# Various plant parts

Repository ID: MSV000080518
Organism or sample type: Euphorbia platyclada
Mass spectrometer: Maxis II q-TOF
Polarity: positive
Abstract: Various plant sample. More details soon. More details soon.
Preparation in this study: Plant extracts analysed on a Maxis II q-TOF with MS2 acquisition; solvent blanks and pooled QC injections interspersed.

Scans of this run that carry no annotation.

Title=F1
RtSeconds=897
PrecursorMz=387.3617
# ProductMz,Abundance
369.343,11.73
291.263,15.57
277.245,14.28
231.205,15.88
219.206,76.21
217.191,12.69
205.191,100.00
191.175,23.94
177.160,29.76
163.145,41.94
149.129,29.78
137.129,15.53
135.114,16.85
123.114,29.46
121.099,13.59
111.115,17.66
109.098,57.37
95.084,52.45

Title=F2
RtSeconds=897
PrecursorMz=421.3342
# ProductMz,Abundance
404.350,9.16
403.347,30.96
269.181,5.98
205.192,18.50
191.175,8.58
189.157,6.09
177.159,6.95
175.145,15.93
163.145,7.81
156.039,6.05
155.030,100.00
145.099,5.96
141.050,9.18
135.115,7.11
123.114,6.50
121.098,5.77
109.099,17.80
95.083,6.29

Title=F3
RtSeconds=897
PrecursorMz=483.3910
# ProductMz,Abundance
467.339,33.46
466.346,21.96
465.350,27.16
449.347,21.29
442.371,11.27
441.364,24.70
423.351,15.25
407.327,9.91
406.332,89.78
405.328,100.00
336.324,8.52
211.127,10.65
193.117,20.99
191.175,27.16
177.157,9.89
147.111,9.14
141.052,8.99
109.100,13.40

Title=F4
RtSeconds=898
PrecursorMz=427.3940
# ProductMz,Abundance
245.221,17.85
235.201,28.57
231.205,14.57
221.185,32.44
219.206,24.88
217.190,33.13
209.185,46.01
205.191,100.00
203.174,16.42
191.175,41.99
177.159,15.68
163.144,16.60
149.129,17.99
137.128,19.54
123.114,14.04
109.099,32.42
95.084,23.53
85.064,18.14

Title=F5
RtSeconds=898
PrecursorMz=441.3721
# ProductMz,Abundance
425.334,27.90
424.355,20.45
423.351,100.00
405.339,15.27
219.206,17.15
217.190,20.63
205.190,30.70
203.175,30.58
191.175,45.93
189.159,11.99
177.160,17.70
163.145,14.37
149.128,21.19
135.115,11.49
123.113,15.31
121.098,14.31
109.098,24.50
95.084,14.33

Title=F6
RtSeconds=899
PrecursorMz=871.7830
# ProductMz,Abundance
446.398,19.89
445.396,100.00
428.390,11.40
428.350,7.40
427.384,62.84
427.351,47.44
426.335,14.07
425.332,21.73
245.221,7.40
219.204,13.09
217.189,8.56
209.186,11.25
205.190,24.27
191.175,7.98
181.155,8.95
167.140,9.41
109.100,7.14
85.063,9.73

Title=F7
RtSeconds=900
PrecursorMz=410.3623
# ProductMz,Abundance
394.332,17.57
393.330,100.00
376.324,4.97
375.318,28.64
347.322,7.89
219.206,5.46
205.190,8.25
203.174,8.72
191.175,5.30
183.098,8.48
169.080,5.70
155.067,13.28
149.129,4.97
147.114,5.99
137.093,5.11
123.114,4.87
109.099,8.86
95.083,9.66

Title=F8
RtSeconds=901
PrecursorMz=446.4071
# ProductMz,Abundance
429.365,26.32
428.389,57.42
427.384,71.09
411.353,78.76
393.343,47.46
388.358,34.67
387.353,54.88
219.206,31.45
209.186,20.57
206.194,28.78
205.191,100.00
191.175,19.98
163.145,23.12
149.129,25.56
109.098,42.80
103.073,27.27
95.083,29.05
85.064,65.97

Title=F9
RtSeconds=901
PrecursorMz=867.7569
# ProductMz,Abundance
442.365,16.00
441.363,100.00
428.384,12.77
427.381,75.73
427.351,66.50
426.337,10.29
251.195,12.13
245.222,8.74
237.178,12.01
231.205,8.72
217.191,24.50
209.186,16.63
205.190,24.37
203.175,23.07
191.175,41.31
149.129,9.58
109.098,10.46
85.063,9.09

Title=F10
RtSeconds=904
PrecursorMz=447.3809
# ProductMz,Abundance
430.367,19.30
429.360,32.25
429.331,29.32
412.351,17.87
411.351,100.00
394.349,9.70
393.342,55.62
383.357,8.66
221.218,6.40
205.190,12.25
191.172,5.50
173.128,5.95
165.050,9.46
163.146,5.99
159.111,6.71
157.096,9.13
151.147,5.72
141.050,6.07

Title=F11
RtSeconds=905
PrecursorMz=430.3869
# ProductMz,Abundance
413.346,17.76
257.241,6.24
240.235,12.36
239.231,100.00
167.069,3.18
157.119,35.08
139.109,36.45
137.127,3.44
123.112,3.34
121.098,5.08
111.114,6.71
109.097,3.31
97.097,3.33
95.084,6.36
83.083,3.24

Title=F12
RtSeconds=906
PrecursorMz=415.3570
# ProductMz,Abundance
397.336,6.52
384.324,6.54
383.323,35.29
365.311,11.66
358.311,18.57
357.308,100.00
339.297,11.09
219.206,6.60
217.190,8.35
205.190,37.34
165.123,6.31
163.145,5.94
151.072,5.33
141.087,13.68
135.114,5.64
123.114,8.18
109.098,9.74
95.083,10.63

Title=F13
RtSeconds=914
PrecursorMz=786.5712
# ProductMz,Abundance
608.496,5.63
607.491,24.10
590.480,23.33
589.480,100.00
352.256,4.29
351.249,38.89
314.273,4.88
313.270,31.88
278.218,4.13
277.213,31.05
179.141,9.81
147.046,3.66
135.115,6.15

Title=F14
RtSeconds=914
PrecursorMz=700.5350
# ProductMz,Abundance
615.500,21.77
507.405,14.33
495.401,19.89
347.221,13.21
341.303,100.00
273.180,20.62
241.143,33.33
229.140,17.27
159.117,11.86
121.100,15.04
119.084,24.48
109.099,15.04
109.064,13.04
105.071,12.50
95.085,17.65
93.068,14.12
91.054,13.06
81.069,13.21

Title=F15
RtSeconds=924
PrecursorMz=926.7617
# ProductMz,Abundance
487.394,3.52
486.393,17.61
470.368,21.88
469.368,100.00
456.355,4.86
455.352,28.91
442.375,3.46
441.372,20.95
438.344,5.10
437.340,25.05
419.331,9.69
233.190,3.89
229.158,8.36
217.194,6.37
205.194,5.62
203.179,3.94
191.178,6.14
189.164,15.78

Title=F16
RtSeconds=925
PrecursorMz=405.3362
# ProductMz,Abundance
405.336,100.00
140.042,3.90
139.039,68.65
127.038,4.32

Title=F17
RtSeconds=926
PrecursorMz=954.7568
# ProductMz,Abundance
487.386,3.41
486.388,16.94
470.366,23.79
469.363,100.00
456.353,6.61
455.348,32.59
438.339,5.15
437.337,27.37
419.327,12.54
233.188,4.08
229.156,8.40
217.192,3.27
205.193,5.38
191.177,4.13
189.161,15.92

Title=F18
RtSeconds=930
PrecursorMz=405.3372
# ProductMz,Abundance
405.337,100.00
369.311,3.04
217.195,1.69
185.131,1.64
177.161,1.78
175.149,1.68
140.041,2.21
139.039,54.00
127.036,2.33

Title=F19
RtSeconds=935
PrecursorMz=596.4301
# ProductMz,Abundance
562.388,11.61
561.388,53.08
533.392,3.76
517.398,11.02
455.347,9.48
353.172,3.02
337.144,4.89
311.124,6.98
298.109,9.14
297.109,85.74
295.095,4.37
269.114,7.00
267.097,3.27
253.120,15.67
251.103,15.99
192.071,5.84
191.068,100.00
107.047,22.92

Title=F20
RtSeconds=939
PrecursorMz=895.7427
# ProductMz,Abundance
463.359,5.91
455.384,19.18
446.367,8.80
445.363,46.31
442.372,8.42
441.367,54.05
416.355,17.64
415.353,100.00
307.295,6.20
289.285,5.23
237.182,5.55
217.193,6.95
205.193,17.30
203.177,5.86
191.177,13.66
151.074,27.22
139.074,5.80
109.100,6.14

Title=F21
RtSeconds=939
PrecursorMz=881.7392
# ProductMz,Abundance
442.374,19.85
441.371,100.00
427.355,11.96
249.183,7.28
245.225,8.01
237.182,8.03
235.167,5.52
223.169,9.93
219.209,5.58
217.193,12.15
205.194,29.20
203.178,7.85
195.136,5.60
191.177,8.61
181.123,5.51
167.106,5.62
109.100,6.53
95.085,4.70

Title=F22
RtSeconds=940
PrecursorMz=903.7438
# ProductMz,Abundance
464.381,7.63
463.378,40.60
446.372,19.54
445.369,100.00
442.377,13.95
441.373,68.07
427.360,6.75
307.300,11.06
289.289,8.92
237.185,9.11
217.195,11.98
205.194,18.23
203.180,8.26
193.087,6.99
191.179,6.21
181.122,6.41
139.076,11.85
109.102,6.18

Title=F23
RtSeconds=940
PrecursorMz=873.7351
# ProductMz,Abundance
442.377,7.90
441.371,45.61
416.360,19.46
415.357,100.00
237.186,7.05
217.195,7.40
205.194,10.22
203.178,7.70
191.180,3.12
191.108,4.31
151.075,18.52
109.101,4.36
95.086,3.13

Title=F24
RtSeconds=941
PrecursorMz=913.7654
# ProductMz,Abundance
456.393,19.10
455.389,100.00
442.376,11.98
441.372,60.45
265.216,17.63
251.201,7.16
245.227,4.20
237.185,7.95
231.211,4.60
217.194,14.14
205.194,15.91
203.178,11.74
195.138,6.17
191.179,46.58
181.123,6.05
167.106,5.25
157.121,8.44
109.102,5.79

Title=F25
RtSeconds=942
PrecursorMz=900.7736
# ProductMz,Abundance
458.401,5.71
445.374,7.17
444.385,9.46
443.384,66.36
442.375,100.00
441.372,85.40
249.185,5.95
245.226,7.90
237.183,6.93
223.170,7.05
219.211,7.76
217.194,10.96
206.198,11.19
205.194,24.33
195.137,6.47
191.181,7.74
181.123,5.80
167.107,5.76

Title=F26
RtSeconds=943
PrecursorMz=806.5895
# ProductMz,Abundance
806.590,10.71
737.542,11.58
593.518,5.91
575.504,11.61
468.374,11.03
467.371,72.31
453.355,4.92
425.268,4.48
337.273,38.06
331.286,4.97
314.280,8.34
313.273,100.00
263.234,17.75
245.223,6.82
239.234,4.76
229.144,17.55
148.050,4.48
147.043,85.01

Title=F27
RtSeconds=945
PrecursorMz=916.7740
# ProductMz,Abundance
458.391,12.31
456.383,7.52
455.380,9.58
444.388,9.09
443.384,13.44
442.370,21.14
441.367,100.00
440.357,5.32
423.355,14.48
405.346,5.37
245.222,6.54
231.207,6.99
219.208,7.17
217.191,6.64
205.192,24.02
203.178,5.69
191.176,9.88
109.099,7.03

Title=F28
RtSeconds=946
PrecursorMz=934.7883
# ProductMz,Abundance
476.402,27.44
459.376,72.71
441.366,46.19
425.370,58.35
401.334,22.78
383.324,41.46
219.207,24.96
205.191,100.00
191.176,21.79
177.160,16.17
165.125,20.79
163.146,18.68
149.130,21.01
147.115,17.86
135.114,17.63
123.115,20.92
109.099,37.35
95.084,31.81

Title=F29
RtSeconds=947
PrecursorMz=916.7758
# ProductMz,Abundance
459.386,5.44
458.395,10.45
442.373,17.22
441.369,100.00
425.375,4.71
424.367,4.30
423.358,19.02
405.350,5.64
383.328,4.39
245.224,3.59
231.208,3.82
223.166,3.38
219.208,4.12
205.193,19.12
191.179,3.01
109.100,4.93
95.085,4.21

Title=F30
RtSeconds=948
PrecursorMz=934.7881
# ProductMz,Abundance
476.406,29.00
460.382,15.27
459.380,76.66
441.370,50.05
425.375,63.82
401.338,26.64
383.328,43.63
219.208,24.46
205.193,100.00
191.178,21.30
177.163,15.25
165.125,19.10
163.147,16.60
149.131,16.92
147.116,16.65
123.115,19.71
109.100,29.13
95.085,26.86

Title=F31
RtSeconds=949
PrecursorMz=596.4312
# ProductMz,Abundance
562.396,13.15
561.392,52.98
533.398,6.83
518.409,3.41
517.399,10.74
455.347,9.09
337.146,5.49
311.127,6.31
298.111,10.00
297.110,92.48
295.094,5.36
269.114,10.12
253.121,14.94
251.105,12.89
192.073,5.76
191.069,100.00
111.115,4.06
107.048,20.57

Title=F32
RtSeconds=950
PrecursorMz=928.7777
# ProductMz,Abundance
488.400,11.33
472.383,21.52
471.380,100.00
458.388,4.02
457.365,7.87
442.373,5.73
441.370,51.07
440.355,8.48
439.353,58.59
423.362,4.03
421.342,11.21
413.338,8.26
235.167,4.27
231.173,4.41
217.195,7.96
205.194,6.98
191.179,17.31
189.163,11.42

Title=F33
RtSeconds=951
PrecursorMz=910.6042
# ProductMz,Abundance
876.566,3.41
875.562,11.58
621.338,4.16
475.301,16.03
447.376,3.25
148.047,5.87
147.043,100.00
119.048,4.24

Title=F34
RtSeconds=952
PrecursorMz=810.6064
# ProductMz,Abundance
810.602,85.45
810.595,76.76
445.356,41.97
380.163,100.00
362.155,58.98
187.145,83.11
185.129,56.30
175.146,72.27
157.099,54.69
151.112,42.07
149.090,47.44
145.095,47.00
133.099,93.46
125.092,41.87
121.097,69.48
119.085,52.78
109.100,75.49
107.083,79.79

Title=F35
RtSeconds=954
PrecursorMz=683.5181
# ProductMz,Abundance
495.349,4.01
494.341,18.57
382.217,22.16
364.208,18.33
326.153,5.01
309.145,7.76
308.144,100.00
290.133,6.36
280.151,4.37
262.141,4.19
244.132,3.82

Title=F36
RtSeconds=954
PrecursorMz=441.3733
# ProductMz,Abundance
249.180,14.52
237.180,21.31
231.207,14.23
223.166,15.15
217.191,29.44
206.196,13.40
205.191,100.00
203.177,20.12
191.175,21.88
181.119,13.29
177.160,15.41
167.104,42.95
163.144,13.72
149.130,13.94
123.114,19.35
121.100,13.87
109.099,34.13
95.084,24.51

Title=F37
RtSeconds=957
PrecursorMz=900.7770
# ProductMz,Abundance
458.392,6.12
444.383,14.48
443.382,64.55
442.368,26.56
441.366,100.00
426.378,13.00
425.371,63.04
385.338,25.51
219.206,24.65
207.170,11.49
205.192,30.32
205.152,6.03
191.175,6.38
163.144,6.62
149.129,9.19
123.114,7.48
109.098,9.79
101.058,7.67

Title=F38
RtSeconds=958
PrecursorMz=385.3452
# ProductMz,Abundance
367.325,45.23
219.206,20.28
217.191,23.06
205.192,100.00
203.178,23.44
191.176,24.34
177.160,28.05
175.146,24.02
163.145,25.51
161.131,21.06
151.107,25.49
149.130,41.34
137.129,26.13
123.113,20.33
121.098,22.48
109.100,52.99
107.082,21.87
95.085,37.22

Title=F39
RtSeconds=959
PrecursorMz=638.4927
# ProductMz,Abundance
604.450,13.40
603.453,53.71
455.346,13.93
441.371,16.72
423.354,13.02
407.357,27.37
365.224,91.99
313.269,88.53
292.195,12.47
291.189,100.00
273.177,15.56
217.192,13.62
205.195,13.77
189.158,13.06
163.071,11.46
159.110,11.08
121.100,16.61
95.083,26.98

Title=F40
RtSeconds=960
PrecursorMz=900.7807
# ProductMz,Abundance
458.390,6.19
444.383,15.42
443.381,74.27
442.371,26.27
441.365,100.00
426.371,13.45
425.370,60.64
407.358,8.94
385.341,19.45
219.206,24.02
207.171,9.54
205.192,32.76
205.154,6.32
191.176,8.28
163.145,6.25
149.128,6.51
123.114,5.86
95.084,5.56

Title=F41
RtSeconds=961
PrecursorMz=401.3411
# ProductMz,Abundance
401.335,100.00
384.327,6.32
383.324,29.57
365.314,5.04
219.207,6.98
209.151,5.30
206.194,5.97
205.191,51.66
191.177,7.25
183.137,5.63
179.140,7.01
177.162,5.01
163.145,5.49
161.130,7.43
149.129,5.95
123.114,6.91
109.099,11.52
95.084,10.52

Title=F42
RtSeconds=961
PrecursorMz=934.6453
# ProductMz,Abundance
806.483,6.55
805.480,18.37
750.419,22.89
749.417,100.00
731.407,13.33
694.357,11.71
693.354,47.49
675.343,8.44
639.416,7.95
638.296,7.24
637.292,27.91
583.352,9.03
581.230,15.31
528.297,7.59
527.292,38.11
471.231,19.85
415.168,13.29
219.172,6.00

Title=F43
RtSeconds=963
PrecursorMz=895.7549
# ProductMz,Abundance
455.381,27.71
442.367,17.19
441.365,100.00
249.180,14.17
245.222,6.73
237.182,10.46
235.164,8.65
231.205,6.41
223.165,46.53
219.204,6.40
217.192,10.15
205.191,43.09
195.136,7.20
191.176,18.08
153.090,4.99
149.129,4.90
109.099,7.43
95.083,6.12

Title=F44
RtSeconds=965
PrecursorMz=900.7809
# ProductMz,Abundance
444.383,13.90
443.380,65.77
442.370,45.07
441.366,100.00
426.372,7.22
425.369,43.75
385.336,10.34
261.254,7.45
249.180,8.10
223.165,25.00
221.148,7.47
219.207,24.62
217.193,8.77
207.172,7.38
205.191,38.13
191.177,14.50
181.119,7.93
109.099,9.96

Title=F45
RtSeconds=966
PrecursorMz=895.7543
# ProductMz,Abundance
456.383,6.61
455.382,24.77
442.371,13.67
441.366,100.00
277.210,5.12
249.178,7.48
235.164,9.83
231.207,5.60
223.165,46.19
219.203,5.09
217.190,6.27
209.152,6.95
206.195,5.76
205.191,45.26
195.133,5.90
191.177,13.01
109.099,10.31
95.083,7.48

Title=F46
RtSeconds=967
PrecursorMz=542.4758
# ProductMz,Abundance
525.440,8.12
507.435,6.94
270.211,7.55
269.207,100.00
252.200,3.65
251.197,40.62
239.233,23.51
233.186,5.83
215.176,3.74
109.100,6.80
95.085,6.13

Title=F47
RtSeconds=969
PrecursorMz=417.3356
# ProductMz,Abundance
417.330,100.00
399.319,7.23
389.334,8.02
221.113,5.17
207.098,11.54
203.103,3.59
193.082,29.61
191.106,6.00
189.087,5.06
179.067,10.96
167.066,8.67
165.053,4.30
163.073,4.79
154.056,5.39
153.052,98.29
152.077,4.27
151.073,11.54
137.057,4.40

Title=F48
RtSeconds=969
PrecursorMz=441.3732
# ProductMz,Abundance
423.357,27.82
249.182,37.09
245.222,22.87
237.181,24.29
235.165,20.61
223.166,35.17
219.206,21.59
217.191,36.66
205.191,100.00
203.177,18.90
195.134,16.06
191.176,43.99
167.102,16.44
163.145,18.99
149.130,20.19
123.114,17.60
109.099,33.89
95.084,25.37

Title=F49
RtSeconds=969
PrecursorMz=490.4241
# ProductMz,Abundance
490.418,45.39
474.394,21.24
473.391,100.00
455.382,33.64
442.369,9.41
441.365,48.75
440.354,7.27
263.195,7.14
249.179,7.24
237.182,9.47
235.166,7.82
219.206,22.29
217.192,8.03
205.191,38.28
191.177,6.81
163.144,8.69
109.099,11.29
95.084,9.13

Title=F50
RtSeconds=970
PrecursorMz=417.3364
# ProductMz,Abundance
399.319,6.26
389.335,9.54
221.113,6.17
207.098,11.16
203.103,3.25
193.082,29.26
191.103,3.37
189.088,3.86
181.084,3.74
179.067,11.62
167.068,7.22
165.051,4.45
163.072,3.94
154.055,5.54
153.052,100.00
151.074,7.54
137.057,5.35
85.101,3.67

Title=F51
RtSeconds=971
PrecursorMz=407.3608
# ProductMz,Abundance
407.356,100.00
389.336,21.40
217.191,11.66
205.192,9.30
203.175,9.09
201.160,7.00
191.176,6.11
189.161,39.94
163.146,4.45
161.130,5.16
141.054,4.07
137.058,4.08
135.113,4.97
133.097,4.45
125.059,5.87
123.114,4.52
109.099,13.89
95.084,5.60

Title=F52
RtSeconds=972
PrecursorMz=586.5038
# ProductMz,Abundance
533.445,16.54
517.453,51.81
295.222,26.44
279.228,100.00
277.212,22.55
261.217,54.39
257.242,14.05
243.207,12.74
239.232,31.74
161.131,10.86
153.089,11.63
137.129,14.83
135.115,12.35
123.115,29.61
121.099,13.99
109.099,26.37
95.084,28.49
81.069,20.91

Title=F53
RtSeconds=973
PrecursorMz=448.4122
# ProductMz,Abundance
416.361,8.23
414.373,22.53
413.371,100.00
205.189,5.06
181.084,3.57

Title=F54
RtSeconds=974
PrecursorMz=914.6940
# ProductMz,Abundance
914.683,100.00
559.427,44.85
543.425,25.78
507.361,37.38
505.383,17.71
491.369,94.92
461.357,19.43
309.234,20.40
257.169,24.27
251.195,40.53
235.202,22.30
147.116,21.56
135.114,37.62
123.113,20.12
121.097,21.56
109.099,23.94
95.085,39.14
81.069,34.99

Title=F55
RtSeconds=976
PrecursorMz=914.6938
# ProductMz,Abundance
914.683,99.61
559.428,49.46
543.430,36.96
507.358,40.72
491.364,100.00
439.300,16.58
309.239,22.72
257.171,18.12
251.197,48.02
235.202,30.37
165.125,19.76
147.113,29.54
135.115,26.64
123.115,19.48
121.098,24.32
109.099,39.33
95.084,48.41
81.069,34.11

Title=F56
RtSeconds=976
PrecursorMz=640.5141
# ProductMz,Abundance
590.474,10.11
589.474,43.19
507.397,21.57
468.367,9.50
467.365,57.42
349.232,17.14
333.237,37.65
314.271,9.81
313.269,100.00
275.196,23.50
259.201,50.10
241.192,11.40
239.234,12.74
147.113,10.74
133.098,9.68
121.099,10.34
109.100,12.30
95.083,9.65

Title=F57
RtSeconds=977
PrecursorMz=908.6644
# ProductMz,Abundance
858.612,11.31
857.620,26.05
455.344,30.69
440.352,12.41
439.350,73.00
437.333,28.47
421.338,21.24
419.322,8.84
419.272,12.02
403.329,10.32
233.187,54.10
223.166,24.35
215.176,10.16
201.161,100.00
199.144,25.00
189.161,15.70
177.161,51.03
147.041,52.39

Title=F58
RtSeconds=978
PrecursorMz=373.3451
# ProductMz,Abundance
373.342,100.00
355.327,53.47
245.223,15.08
231.206,11.23
219.207,25.34
205.191,66.11
191.175,43.58
181.156,11.25
177.160,31.86
163.146,52.59
149.127,17.04
137.129,22.14
135.114,22.67
123.111,23.62
121.099,14.58
111.114,11.43
109.099,42.29
95.084,36.40

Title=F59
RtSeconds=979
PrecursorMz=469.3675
# ProductMz,Abundance
452.354,20.96
451.349,100.00
437.334,13.49
409.304,11.30
377.277,15.76
247.165,6.49
245.148,6.31
231.136,6.81
219.208,5.01
217.189,6.35
211.130,15.25
205.193,8.42
203.175,5.09
197.115,11.32
191.176,5.34
157.119,11.60
115.074,6.19
109.098,8.42

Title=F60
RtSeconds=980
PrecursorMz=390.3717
# ProductMz,Abundance
374.343,19.23
373.340,100.00
356.333,10.33
355.330,62.11
245.223,10.60
219.206,11.28
217.191,5.36
205.192,30.54
191.177,18.76
181.155,7.11
177.161,24.60
163.146,22.13
149.129,7.42
149.020,6.59
137.131,16.04
123.115,9.45
109.098,10.72
95.084,9.30

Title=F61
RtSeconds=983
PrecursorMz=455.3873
# ProductMz,Abundance
455.381,100.00
245.222,11.00
237.180,10.48
235.166,8.54
231.207,19.82
225.181,16.72
219.208,13.81
217.192,9.42
205.192,34.59
193.155,12.12
191.177,8.50
181.119,12.38
163.145,8.53
149.130,10.73
135.115,8.87
123.114,10.16
109.099,14.01
95.084,10.93

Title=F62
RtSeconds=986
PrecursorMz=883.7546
# ProductMz,Abundance
444.385,7.28
443.381,41.19
442.370,31.62
441.367,100.00
426.375,7.38
425.371,43.31
407.363,21.47
249.181,5.25
245.223,6.70
223.166,10.54
219.209,9.28
207.171,59.52
205.192,30.37
191.176,6.83
189.162,17.47
149.131,5.98
109.100,6.81
95.084,7.10

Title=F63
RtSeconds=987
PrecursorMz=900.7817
# ProductMz,Abundance
461.410,6.14
460.408,33.64
458.394,13.40
443.380,25.22
442.369,16.39
441.367,50.20
426.374,13.42
425.372,65.62
407.362,16.27
245.223,10.76
223.167,7.56
219.209,8.73
208.175,8.22
207.171,100.00
205.192,21.66
195.136,6.02
189.162,19.32
109.099,8.95

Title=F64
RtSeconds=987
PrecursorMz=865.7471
# ProductMz,Abundance
571.467,5.65
442.367,18.95
441.367,100.00
426.375,8.42
425.369,45.34
407.362,26.66
249.181,6.60
245.225,15.64
223.166,9.36
219.207,8.26
217.192,6.82
207.171,62.79
205.193,30.40
191.180,6.69
189.161,16.74
123.114,4.86
121.100,4.75
109.098,8.46

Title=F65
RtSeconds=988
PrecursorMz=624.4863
# ProductMz,Abundance
590.439,22.49
589.440,95.56
351.210,45.80
333.238,19.90
314.274,11.90
313.268,99.02
295.187,8.86
278.180,9.41
277.175,100.00
259.203,38.13
249.182,13.88
241.190,9.00
231.171,8.58
191.175,6.74
183.099,17.11
159.116,6.23
137.056,24.34
133.100,6.44

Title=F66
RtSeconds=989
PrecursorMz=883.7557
# ProductMz,Abundance
444.384,6.29
443.382,36.55
442.368,23.24
441.367,100.00
426.374,11.00
425.371,51.27
408.364,4.91
407.362,23.29
299.268,4.70
245.222,7.19
223.165,5.90
219.207,8.58
207.170,60.16
205.191,22.50
191.177,7.60
189.161,17.77
109.100,8.96
95.086,6.69

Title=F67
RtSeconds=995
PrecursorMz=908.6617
# ProductMz,Abundance
857.622,20.03
455.346,17.11
440.358,10.14
439.351,43.41
437.333,12.90
421.342,37.23
419.273,21.30
403.333,10.37
397.305,49.58
379.294,13.79
269.224,13.90
249.181,10.38
207.135,11.96
203.177,15.16
201.159,9.94
181.119,16.03
165.125,21.84
147.042,100.00

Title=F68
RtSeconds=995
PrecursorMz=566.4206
# ProductMz,Abundance
550.389,23.97
549.387,100.00
191.067,15.75

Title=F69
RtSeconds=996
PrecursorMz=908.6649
# ProductMz,Abundance
858.624,24.02
857.620,53.66
455.346,10.81
440.355,15.95
439.352,83.89
437.333,10.78
422.345,10.55
421.342,57.52
419.273,27.44
403.330,15.60
397.303,41.72
379.294,15.72
269.223,10.54
249.181,12.94
203.177,13.64
181.120,10.97
165.125,39.43
147.042,100.00

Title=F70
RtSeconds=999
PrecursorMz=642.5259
# ProductMz,Abundance
591.490,20.50
573.478,39.11
493.379,15.84
481.386,12.92
415.350,48.97
339.285,13.55
336.252,8.86
335.251,84.23
314.275,12.46
313.269,100.00
309.237,10.49
261.218,60.69
243.207,21.88
151.074,13.71
149.130,15.81
123.117,8.06
109.100,10.29
95.082,10.60

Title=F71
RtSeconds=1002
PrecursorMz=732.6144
# ProductMz,Abundance
681.573,6.30
386.345,16.87
385.342,100.00
205.191,11.61
179.142,4.11
165.125,3.27
141.124,4.49
123.115,11.94
111.078,7.37
109.101,4.53
95.084,3.36

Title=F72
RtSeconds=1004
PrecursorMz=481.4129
# ProductMz,Abundance
465.389,33.91
464.373,49.35
463.448,73.78
463.367,100.00
462.432,25.20
447.427,36.96
446.357,22.45
441.366,51.31
423.359,28.88
217.192,31.77
201.165,29.94
189.158,25.20
179.103,22.30
149.096,26.26
123.039,40.64
109.099,21.69
105.036,38.02
95.084,30.10

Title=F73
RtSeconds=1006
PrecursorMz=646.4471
# ProductMz,Abundance
612.409,10.92
611.404,39.43
551.383,19.26
474.264,3.46
473.263,26.86
413.244,6.02
367.222,11.49
330.211,13.60
329.207,100.00
307.199,3.59
298.184,3.58
297.181,22.18
271.203,18.60
205.083,6.14
191.068,4.84
175.070,4.95
147.044,16.85
143.106,4.38

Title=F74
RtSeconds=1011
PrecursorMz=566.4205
# ProductMz,Abundance
550.390,22.57
549.461,6.78
549.388,100.00
191.068,18.63
121.028,3.60
107.047,6.41
